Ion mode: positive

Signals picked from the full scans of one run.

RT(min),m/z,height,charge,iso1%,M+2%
11.69,112.520,1.7e1,-,-,-
11.69,159.962,1.0e1,-,-,-
11.71,113.018,1.7e1,-,-,-
11.71,651.237,9.1e0,-,-,-
11.71,169.972,6.1e0,-,-,-
11.72,597.299,4.6e1,-,-,-
11.72,149.027,5.1e0,-,-,-
11.73,184.983,3.2e1,-,-,-
11.74,163.991,6.1e0,-,-,-
11.75,141.963,4.6e1,1,18,-
11.75,138.972,6.1e0,-,-,-
11.76,101.010,7.1e0,-,-,-
11.77,140.995,1.8e1,-,-,-
11.77,117.962,8.1e0,-,-,-
11.77,149.952,7.1e0,-,-,-
11.78,112.516,2.1e1,-,-,-
11.78,282.917,5.1e0,-,-,-
11.79,128.954,2.3e1,-,-,-
11.79,110.522,8.1e0,-,-,-
11.80,335.162,1.5e1,-,-,-
11.80,112.964,1.0e1,-,-,-
11.80,130.965,2.2e1,-,-,-
11.80,523.275,2.0e1,-,-,-
11.80,130.009,1.6e1,-,-,-
11.80,102.014,6.1e0,-,-,-
11.80,260.889,5.1e0,-,-,-
11.81,151.973,5.1e0,-,-,-
11.83,113.014,1.5e1,-,-,-
11.83,182.194,7.3e0,-,-,-
11.83,417.231,5.1e0,-,-,-
11.85,110.018,3.5e1,-,-,-
11.85,115.965,2.9e1,-,-,-
11.85,184.988,2.7e1,-,-,-
11.85,489.264,2.5e1,-,-,-
11.85,101.072,1.4e1,-,-,-
11.85,139.023,5.6e0,-,-,-
11.86,182.990,1.6e1,-,-,-
11.86,130.005,8.8e0,-,-,-
11.86,100.011,1.0e1,-,-,-
11.86,114.975,6.1e0,-,-,-
11.86,125.972,5.1e0,-,-,-
11.87,176.968,6.1e0,-,-,-
11.88,748.531,1.2e1,-,-,-
11.88,137.964,1.2e1,-,-,-
11.89,156.990,1.2e1,-,-,-
11.91,140.995,2.2e1,-,-,-
11.91,101.068,1.5e1,-,-,-
11.91,117.959,1.5e1,-,-,-
11.91,112.519,2.1e1,-,-,-
11.91,130.008,1.5e1,-,-,-
11.91,704.499,1.4e1,-,-,-
11.92,660.477,1.6e1,-,-,-
11.92,407.263,5.1e0,-,-,-
11.93,471.251,2.4e1,-,-,-
11.93,561.186,8.1e0,-,-,-
11.93,666.470,5.1e0,-,-,-
11.94,507.269,3.3e1,-,-,-
11.94,115.966,2.4e1,-,-,-
11.94,145.926,7.1e0,-,-,-
11.95,140.998,2.3e1,-,-,-
11.95,100.009,1.1e1,-,-,-
11.95,223.988,1.1e1,-,-,-
11.95,313.910,6.1e0,-,-,-
11.97,261.220,9.1e0,-,-,-
11.97,433.242,2.6e1,-,-,-
11.97,144.982,1.2e1,-,-,-
11.97,130.012,1.1e1,-,-,-
11.98,616.459,2.8e1,-,-,-
11.98,112.515,1.6e1,-,-,-
11.99,572.424,4.3e1,-,-,-
12.00,522.275,9.1e0,-,-,-
12.01,572.437,4.2e1,-,-,-
12.01,165.985,1.2e1,-,-,-
12.02,141.963,4.8e1,-,-,-
12.02,542.421,1.6e1,-,-,-
12.04,102.013,8.1e0,-,-,-
12.05,186.967,3.1e1,-,-,-
12.05,115.965,2.3e1,-,-,-
12.05,153.985,6.1e0,-,-,-
12.06,467.356,3.2e1,-,-,-
12.06,130.969,2.1e1,-,-,-
12.06,101.508,8.1e0,-,-,-
12.06,155.972,5.1e0,-,-,-
12.07,489.339,3.2e1,-,-,-
12.07,100.010,9.1e0,-,-,-
12.08,313.244,5.1e1,-,-,-
12.08,446.316,2.8e1,-,-,-
12.08,459.336,1.1e1,-,-,-
12.08,169.980,9.1e0,-,-,-
12.08,101.503,6.3e0,-,-,-
12.08,352.313,1.8e1,1,22,-
12.08,112.956,8.1e0,-,-,-
12.09,434.224,7.1e0,-,-,-
12.09,359.256,6.1e0,-,-,-
12.10,110.519,6.1e0,-,-,-
12.11,158.001,2.3e1,-,-,-
12.11,113.016,2.2e1,-,-,-
12.12,111.523,2.8e1,-,-,-
12.12,223.989,1.4e1,-,-,-
12.12,111.978,1.2e1,-,-,-
